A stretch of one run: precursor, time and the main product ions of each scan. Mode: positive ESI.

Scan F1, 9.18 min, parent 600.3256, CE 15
121.1065	26
144.9306	51
157.9394	24
184.8910	100
201.8634	66
214.0563	26
226.9833	21
233.1895	22
252.9151	25
269.1345	53
279.2077	22
284.0541	22
290.2465	28
313.2151	37
316.8598	42
322.8131	59
322.8621	32
323.0874	20
330.9270	32
341.3050	20
346.8809	20
353.2590	28
358.8232	21
362.7605	21
363.7662	21
368.2813	26
398.7852	26
427.9932	29
431.2864	21
436.3305	32
466.6960	45
540.9891	34
586.2616	72
592.2561	47
597.1782	24
600.3297	97

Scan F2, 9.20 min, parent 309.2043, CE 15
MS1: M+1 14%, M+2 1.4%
106.8780	36
107.0033	51
108.0589	32
108.8942	31
111.9303	44
116.0283	39
118.1041	69
134.8279	50
148.0891	32
153.8913	59
161.2100	50
166.9923	45
171.0397	31
181.8887	32
184.9859	37
188.0780	37
202.2115	43
205.1941	43
221.0057	31
221.9229	44
227.7431	36
232.7799	40
232.9938	46
244.3008	42
244.9362	31
248.8892	30
250.8409	37
251.0290	31
253.1187	42
267.1055	49
269.0378	36
269.7301	51
274.3364	100
277.1131	31
282.1825	61
284.1301	33

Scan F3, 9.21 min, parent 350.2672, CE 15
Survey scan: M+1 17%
107.0850	25
114.9850	20
121.1017	33
126.9781	23
131.0627	36
139.1154	100
142.9327	28
180.0879	51
195.0987	31
210.1080	21
214.1254	39
226.1450	20
230.1517	23
234.7988	49
250.1355	25
257.2261	25
263.1566	20
275.3116	31
276.0960	20
280.1082	53
304.2589	71
304.2650	74
304.7756	21
305.2585	43
309.2038	38
309.2113	40
316.8524	27
348.1377	24

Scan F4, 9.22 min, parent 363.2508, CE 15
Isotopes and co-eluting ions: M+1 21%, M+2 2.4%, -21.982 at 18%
135.0462	9
155.0870	9
157.9916	5
166.0841	8
177.0113	6
184.8890	4
184.9823	8
202.8895	8
206.1037	5
238.8817	4
241.2696	6
253.1062	8
253.7690	4
256.2767	100
277.0294	5
305.1478	5
307.0832	8

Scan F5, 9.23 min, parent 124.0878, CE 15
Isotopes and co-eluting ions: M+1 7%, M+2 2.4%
124.0862	100

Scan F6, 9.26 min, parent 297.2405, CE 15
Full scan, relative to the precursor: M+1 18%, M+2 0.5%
104.9292	14
108.8815	22
113.0530	12
126.9845	12
127.0511	14
128.9774	13
129.1176	15
137.8969	14
139.8643	13
151.0748	21
155.0887	15
156.0537	19
167.8237	20
184.1625	14
192.8333	13
193.0195	14
196.1098	16
197.2326	12
197.7936	13
212.0209	13
212.1516	15
222.2780	23
229.1403	12
229.7825	12
233.2782	12
240.8360	15
243.9930	15
258.2714	13
261.7208	12
261.7667	12
273.2375	12
274.7201	16
278.9229	15
285.0495	20
290.6989	12
297.2379	100

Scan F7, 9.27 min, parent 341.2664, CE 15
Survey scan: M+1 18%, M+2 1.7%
135.0438	3
160.9944	4
173.0823	3
174.1998	3
185.0952	8
189.1375	4
201.1391	2
210.8316	7
244.2081	3
251.8006	3
252.1545	2
266.8734	3
273.1603	2
274.2409	3
281.2582	3
299.1446	4
301.0702	2
301.1446	6
310.0703	4
341.2679	100

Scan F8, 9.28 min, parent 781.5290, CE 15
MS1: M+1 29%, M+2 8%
180.9003	5
323.4021	5
326.0868	4
338.8490	4
355.3926	6
368.7898	4
371.2073	4
387.2141	4
426.7596	9
450.7877	4
480.8305	6
508.2733	4
517.8654	9
519.7448	4
519.9291	4
542.6924	4
547.3703	4
568.6571	6
580.1564	3
580.6454	4
584.9732	4
618.2880	4
623.8586	6
649.6570	21
653.2770	4
664.4493	5
666.6858	3
670.7286	5
675.0467	4
693.7333	5
718.4642	10
747.5184	5
755.3188	5
758.0236	7
779.3286	5
781.5271	100

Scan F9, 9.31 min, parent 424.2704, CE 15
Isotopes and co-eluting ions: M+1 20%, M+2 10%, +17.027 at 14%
144.0669	36
169.0503	42
184.8856	24
186.9135	50
190.0866	46
216.9247	60
222.9106	39
244.8857	26
248.0346	57
263.1261	26
273.0226	23
311.1242	24
315.1238	24
325.1788	54
353.2289	36
360.2237	34
365.1858	19
365.1981	100
366.3179	41
385.1736	63
386.0887	28
389.0129	28
395.4368	24
422.2725	41

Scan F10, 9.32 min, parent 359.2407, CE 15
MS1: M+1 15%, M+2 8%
109.0754	5
157.0974	3
251.0498	7
277.8431	2
283.1355	5
293.0801	4
319.2730	11
334.1741	4
355.4378	3
359.2408	100

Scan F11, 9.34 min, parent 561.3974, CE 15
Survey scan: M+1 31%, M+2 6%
109.0434	1
148.8367	1
184.8890	1
199.0570	1
221.7675	1
279.2784	1
297.0060	1
378.8511	1
436.7643	1
447.8642	1
496.4396	1
498.3304	1
502.8237	1
518.3338	1
526.6791	1
531.3112	1
542.2148	1
547.6179	1
553.8547	1
555.4483	1
561.3972	100

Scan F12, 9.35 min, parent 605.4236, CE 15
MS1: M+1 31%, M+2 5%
104.9919	12
133.0221	18
141.1328	9
151.0531	10
167.1902	10
199.0959	23
222.1875	10
248.9447	12
259.1010	10
270.2114	18
282.9961	11
284.9022	9
297.2443	15
300.3468	14
327.7878	10
345.8172	13
358.7899	27
389.4558	10
397.8521	14
398.2167	10
414.1917	17
415.8098	11
424.0175	20
438.3867	12
439.4811	12
441.1181	9
452.0749	14
480.6820	14
496.1641	26
508.0526	11
545.2233	12
560.1978	11
579.5314	15
580.7285	12
591.0442	10
605.4288	100

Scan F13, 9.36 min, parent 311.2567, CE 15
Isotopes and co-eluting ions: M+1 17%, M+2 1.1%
105.0712	29
119.0382	9
121.1024	25
133.0318	17
137.1295	13
159.1171	10
161.0945	15
168.0509	10
168.0670	10
171.1023	12
172.1114	12
184.8854	27
184.9773	12
210.1317	11
225.1388	9
227.1170	22
232.1307	14
236.2526	9
248.9888	19
251.0486	14
256.2033	14
265.7962	18
266.7003	26
268.2669	15
271.0473	11
272.1333	16
278.2166	17
291.2464	9
293.2329	13
299.0925	11
311.2555	100

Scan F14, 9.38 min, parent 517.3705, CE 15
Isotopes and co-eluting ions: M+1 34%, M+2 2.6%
110.0797	4
145.1552	3
147.0621	3
150.0934	3
177.0129	3
184.8918	11
226.9508	4
244.8951	2
245.0997	2
248.2136	4
256.1273	3
256.2383	3
264.9645	4
268.0511	3
272.8961	4
281.0487	2
304.8539	3
333.2071	3
382.7426	2
385.1784	6
416.0253	3
418.4032	2
421.2288	2
445.3927	2
446.4016	5
446.5105	2
457.2266	2
462.7625	3
463.0554	6
471.1939	5
471.2940	7
478.2979	3
480.2605	6
484.5662	3
487.2776	3
517.3709	100

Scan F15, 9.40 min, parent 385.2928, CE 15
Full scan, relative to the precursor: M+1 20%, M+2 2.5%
104.9289	3
105.0310	2
107.0399	2
109.1111	3
110.8722	3
111.0560	2
123.8463	2
130.0159	2
156.1510	2
166.1968	2
185.8218	2
203.8230	2
216.1431	2
232.7439	2
233.8252	3
238.9565	3
240.9879	2
250.0606	3
267.2839	3
271.9373	3
288.1807	2
296.3331	2
301.3389	2
326.2524	2
330.9371	3
348.2172	2
348.7722	2
357.4058	28
358.4095	2
364.1626	2
364.1710	2
365.6689	2
366.7499	2
375.4402	2
383.4301	3
385.2936	100

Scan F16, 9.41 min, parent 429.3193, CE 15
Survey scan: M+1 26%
127.0092	2
158.8996	5
158.9639	2
159.9730	5
184.8856	2
184.8936	2
207.1219	3
209.1320	3
215.1448	4
216.8359	2
231.7996	2
233.0383	2
245.2406	3
254.8097	2
266.1691	3
289.0361	2
295.8260	3
309.2734	4
309.2924	4
311.2945	29
316.1546	2
316.8301	2
326.9622	5
327.6784	2
331.7794	2
358.1278	3
383.1716	3
394.3330	3
396.4645	2
397.1959	2
411.3831	6
418.1164	3
429.3184	100

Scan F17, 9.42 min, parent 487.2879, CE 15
114.8916	36
128.0691	34
139.0325	39
184.8816	46
184.8912	82
200.8598	90
205.0495	36
216.8354	51
216.8399	67
216.9180	52
217.0867	38
224.0328	32
231.1493	38
244.8444	30
255.0956	36
255.2305	84
274.1611	96
283.2627	40
284.8158	72
284.9554	32
287.1554	30
307.2720	100
323.9457	34
324.8703	38
353.1284	64
366.7940	96
375.8589	40
379.1693	64
399.0210	40
405.1933	30
411.4142	32
445.2953	66
449.1434	30
456.3029	34
472.4488	70
487.2842	86

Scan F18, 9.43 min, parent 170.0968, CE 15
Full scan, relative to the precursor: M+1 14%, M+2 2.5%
124.0877	58
132.0560	33
143.0482	38
144.0816	100
151.0534	75
154.0681	100
157.0960	29
159.1067	55
170.0992	80

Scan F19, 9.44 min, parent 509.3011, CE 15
123.0547	34
162.9093	29
184.8924	29
186.9128	85
187.0993	32
222.9076	27
225.2322	75
231.0962	37
255.1702	44
267.1647	97
272.9342	34
282.9602	68
308.9008	85
315.1859	29
316.8213	37
317.2109	53
319.9930	27
345.0435	39
347.7876	54
371.9789	39
374.2367	47
375.1419	54
380.1839	41
380.7997	27
382.8490	29
383.2002	31
396.0970	34
405.2398	36
408.2726	42
413.8023	31
424.2848	27
444.2040	34
444.9594	42
447.8965	64
474.3237	100
474.7842	34

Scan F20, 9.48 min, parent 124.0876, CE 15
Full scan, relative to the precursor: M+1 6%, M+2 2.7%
100.0738	40
102.0711	100
102.9195	74
108.1067	60
112.0744	54
121.9404	77
122.0995	94
124.0864	83

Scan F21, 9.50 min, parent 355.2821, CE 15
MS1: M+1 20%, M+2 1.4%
129.0679	8
131.0632	10
149.0686	22
154.0771	19
164.0652	21
168.8956	13
191.0343	12
194.1217	19
200.1144	8
230.1544	12
245.2096	13
250.9689	13
272.1294	13
280.7661	12
292.1333	12
294.1543	12
311.3420	14
321.0628	21
326.1235	14
326.9690	22
329.1958	11
338.3452	11
355.2843	100

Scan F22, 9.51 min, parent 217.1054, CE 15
109.0133	53
115.0556	38
117.0489	32
118.0712	59
122.0970	66
128.0616	68
136.0213	40
143.0764	30
150.0961	33
153.1233	32
160.1059	66
161.1083	64
162.0903	100
162.1030	89
163.0309	62
173.1096	30
174.0940	32
178.0892	49
187.0513	51
191.1023	49
217.1044	62

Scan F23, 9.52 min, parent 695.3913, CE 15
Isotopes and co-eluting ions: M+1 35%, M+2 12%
106.9524	44
140.0651	56
158.9662	34
196.8564	64
217.8373	36
242.0482	58
249.1182	80
253.0982	61
268.8555	39
275.7993	39
311.2905	70
311.2990	76
319.0426	34
343.1312	59
360.7889	42
362.7594	37
377.0748	53
382.7839	34
392.8207	37
399.1770	34
405.8297	34
451.8273	41
471.2318	37
480.7643	36
581.2374	77
589.5836	44
595.1066	56
622.2978	47
636.1717	41
640.9150	63
650.0773	51
652.6849	39
664.3871	87
664.8887	59
679.0560	36
695.3959	100

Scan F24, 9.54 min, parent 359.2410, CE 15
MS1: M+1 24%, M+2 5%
112.0467	5
122.0518	4
123.9813	9
151.1608	4
157.8775	4
161.0099	8
161.8219	6
167.8858	5
171.7964	5
173.0822	6
174.1909	5
177.8591	6
181.9591	4
183.1087	4
205.9222	12
216.1597	5
221.9229	4
226.8375	5
228.0955	4
229.9241	6
232.1736	5
233.2187	5
241.1001	5
263.9465	4
264.8547	4
281.2741	5
281.9473	4
317.7005	4
324.6586	6
329.3088	5
333.0712	4
334.2887	4
336.8162	6
342.9604	6
351.1678	6
359.2406	100

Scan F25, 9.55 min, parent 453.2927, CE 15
114.8954	12
128.9539	37
151.0406	24
170.9446	13
182.1223	20
184.8890	28
189.1751	13
195.9947	16
202.8625	21
202.8849	13
218.9490	13
231.1229	24
239.1575	13
252.8735	17
252.8801	18
262.9178	22
286.0811	21
299.8416	16
301.1407	15
315.1622	13
328.1440	13
371.3353	18
373.2259	20
382.9286	13
398.9441	14
405.3454	30
406.7614	16
408.2063	25
413.2416	16
413.2688	25
413.3001	34
414.2736	15
417.7439	25
434.2010	19
446.2745	20
453.2985	100

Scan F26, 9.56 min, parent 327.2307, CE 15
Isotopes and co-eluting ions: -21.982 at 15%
110.0682	39
126.9745	57
154.9732	49
158.0693	49
163.0757	53
164.0532	39
198.0665	100
200.8650	43
202.8604	43
203.0851	51
211.0304	53
222.8259	33
228.1262	31
242.1020	31
265.1730	33
267.1777	33
288.1313	80
289.1557	31
296.0562	73
300.7777	84
306.9544	43

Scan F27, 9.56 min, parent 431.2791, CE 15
134.9230	49
135.0063	18
140.1405	17
146.0695	44
154.9685	22
159.9701	29
169.0177	16
170.9937	25
171.1984	17
173.0766	19
185.8915	19
189.9173	38
190.8169	16
204.1866	20
214.1170	22
226.9554	25
240.0334	19
240.8559	35
249.0527	18
268.1459	19
273.1652	24
283.2597	24
284.2677	26
311.2934	100
312.3011	48
316.3624	20
316.6693	27
318.9369	26
321.0491	46
323.1616	21
338.8212	17
348.2098	17
377.1724	53
391.1276	48
417.4067	34
418.3120	17

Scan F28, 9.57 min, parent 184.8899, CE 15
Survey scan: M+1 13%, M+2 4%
127.0929	66
129.9665	55
134.0728	66
142.0664	76
145.0794	100
145.0895	59
147.0907	72
151.1944	69
160.0250	86
165.9771	55
172.0889	97
174.1109	69

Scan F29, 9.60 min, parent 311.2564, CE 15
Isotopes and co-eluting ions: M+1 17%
104.0073	7
115.9529	3
119.9918	3
132.1012	4
134.9118	3
135.0749	3
153.9592	4
154.8131	2
155.9489	3
164.0148	2
176.9197	4
178.8017	5
180.7989	4
182.1256	3
182.1307	6
185.8854	3
188.2338	3
192.9163	3
201.0494	4
207.9095	4
215.8827	3
246.0250	2
254.1678	2
259.8881	5
259.9177	2
267.1302	3
267.9441	3
274.7453	4
279.7885	6
284.0099	3
287.9580	3
298.9432	4
305.8543	3
307.8367	3
308.3132	3
311.2561	100

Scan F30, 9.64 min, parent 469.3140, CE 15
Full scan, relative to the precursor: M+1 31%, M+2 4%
112.8993	17
119.0120	14
148.9628	20
150.0906	20
174.9389	21
184.8882	27
197.0185	14
215.0667	18
219.1745	26
228.1981	14
249.0077	50
268.8477	20
280.9610	15
289.1804	14
299.1189	28
329.1777	20
337.1697	14
344.2298	13
345.8599	20
371.1313	17
403.0914	17
409.0455	22
469.3130	100

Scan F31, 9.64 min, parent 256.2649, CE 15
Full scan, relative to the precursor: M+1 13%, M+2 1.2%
107.0864	18
132.0635	22
134.0465	18
140.0372	27
143.0737	29
171.9337	34
174.0929	38
185.1045	20
187.1290	18
195.0960	27
197.1097	36
229.1041	23
232.9072	29
256.2632	100

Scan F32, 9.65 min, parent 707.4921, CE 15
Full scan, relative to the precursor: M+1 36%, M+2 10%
106.9538	47
135.0042	31
135.9774	60
184.9767	40
205.0822	56
216.8370	68
217.0983	60
226.9544	53
233.8829	31
233.9022	81
238.8824	39
240.0043	50
242.9243	74
254.9009	68
272.7969	39
283.2617	31
351.1992	47
400.7576	40
418.0678	60
418.7249	35
428.2971	35
431.1819	31
457.1629	31
460.8331	37
466.5190	31
481.3144	45
501.2703	52
502.6070	34
505.7895	100
594.8115	39
608.9398	35
621.2713	45
640.3055	60
648.3566	37
691.3434	37
707.4995	97

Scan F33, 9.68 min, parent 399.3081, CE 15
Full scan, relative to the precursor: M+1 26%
119.0065	1
133.0407	1
165.0070	1
167.0836	1
176.0466	1
194.0083	1
210.8464	1
217.8574	1
225.9818	1
228.9997	1
229.8820	1
248.0546	2
251.9153	1
254.1203	1
270.3090	1
282.0667	1
283.2626	1
284.7080	1
296.7128	1
317.9771	2
320.2572	1
328.6555	1
338.1374	1
342.3990	1
343.2852	1
354.9930	2
355.0242	1
355.2136	2
362.0692	1
362.8073	1
363.3618	1
364.4295	1
366.7760	1
374.0763	1
375.8254	1
399.3089	100

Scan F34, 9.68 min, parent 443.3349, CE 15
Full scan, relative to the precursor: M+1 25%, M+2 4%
123.1464	2
142.0793	1
142.9394	5
168.9850	2
182.8952	2
184.8875	2
184.8964	3
185.8963	2
208.1847	2
215.1800	2
245.1550	2
276.0313	2
283.0089	2
285.1815	2
311.1257	3
311.2976	2
338.6836	2
345.0389	2
345.2828	2
350.7625	3
351.2784	2
352.9721	2
357.7554	2
359.2160	1
386.0646	2
392.0973	2
404.2176	1
405.3372	4
416.0460	2
416.2102	2
425.3339	3
430.8186	2
432.6964	2
438.1099	1
439.9508	1
443.3366	100

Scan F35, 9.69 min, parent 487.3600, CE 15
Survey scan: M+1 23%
122.9280	8
123.0830	5
137.0181	13
150.9781	3
170.8536	4
191.0298	4
199.0735	4
200.8629	6
214.8452	9
216.8382	5
222.9073	8
224.0256	6
244.2097	3
246.1276	6
255.1583	4
267.2304	7
278.2202	4
284.8152	5
298.7221	7
312.2939	7
314.9493	5
323.1659	4
330.0022	4
332.8032	4
343.0057	3
353.8310	6
365.1495	4
375.9313	3
395.9201	3
443.1907	5
450.3696	6
470.5083	9
481.2025	3
487.3590	100

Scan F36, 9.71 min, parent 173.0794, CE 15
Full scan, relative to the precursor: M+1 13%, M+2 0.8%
109.0623	34
117.0569	22
128.0482	28
129.0656	61
134.0842	25
143.0746	33
144.0822	100
145.0743	27
145.0858	33
147.0892	59
158.0976	64
160.0522	47

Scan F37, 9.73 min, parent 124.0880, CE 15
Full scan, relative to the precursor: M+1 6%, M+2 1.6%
103.9780	82
104.9168	52
106.0478	67
107.9149	48
108.9368	100
112.9555	64
118.9491	72
120.9262	59
122.0106	48
124.0901	84

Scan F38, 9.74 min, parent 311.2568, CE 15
127.0552	45
154.0393	22
156.0816	20
156.0901	33
162.0890	21
168.8955	50
184.9826	24
186.0900	17
199.0970	42
202.1974	16
236.1186	19
239.2166	21
252.1560	26
254.1405	33
267.8025	31
271.7713	20
279.0862	20
281.0451	24
285.0644	19
293.8177	28
301.8842	33
311.2526	74
311.2614	100

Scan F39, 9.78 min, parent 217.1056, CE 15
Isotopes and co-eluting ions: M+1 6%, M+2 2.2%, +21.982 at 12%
106.0290	75
107.0639	60
118.0646	36
122.0981	49
123.0790	27
128.0607	100
133.0858	56
133.1049	56
135.0657	27
136.1126	49
143.0743	36
147.0882	40
162.1003	31
165.1180	25
174.0775	46
174.0940	31
184.0912	36
186.1243	29
200.0634	31
202.0773	35
202.1419	31
217.1041	31

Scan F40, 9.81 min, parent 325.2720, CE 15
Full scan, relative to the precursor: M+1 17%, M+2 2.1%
102.9973	7
132.0402	9
136.0992	6
143.8645	7
152.0630	8
153.0520	7
156.7989	7
161.0608	8
164.1370	8
177.8649	6
180.0796	6
181.7913	7
191.8130	8
197.1158	9
198.1052	8
208.1389	8
212.1018	7
228.0876	6
231.1604	7
235.9539	6
237.1389	6
244.7854	7
246.1644	8
251.7785	7
275.3084	8
277.8448	6
282.8251	6
283.2977	9
284.1917	8
296.1703	8
306.2444	6
308.0100	8
308.7493	6
312.1710	8
323.3911	6
325.2707	100

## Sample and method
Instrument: Waters SYNAPT G2-S
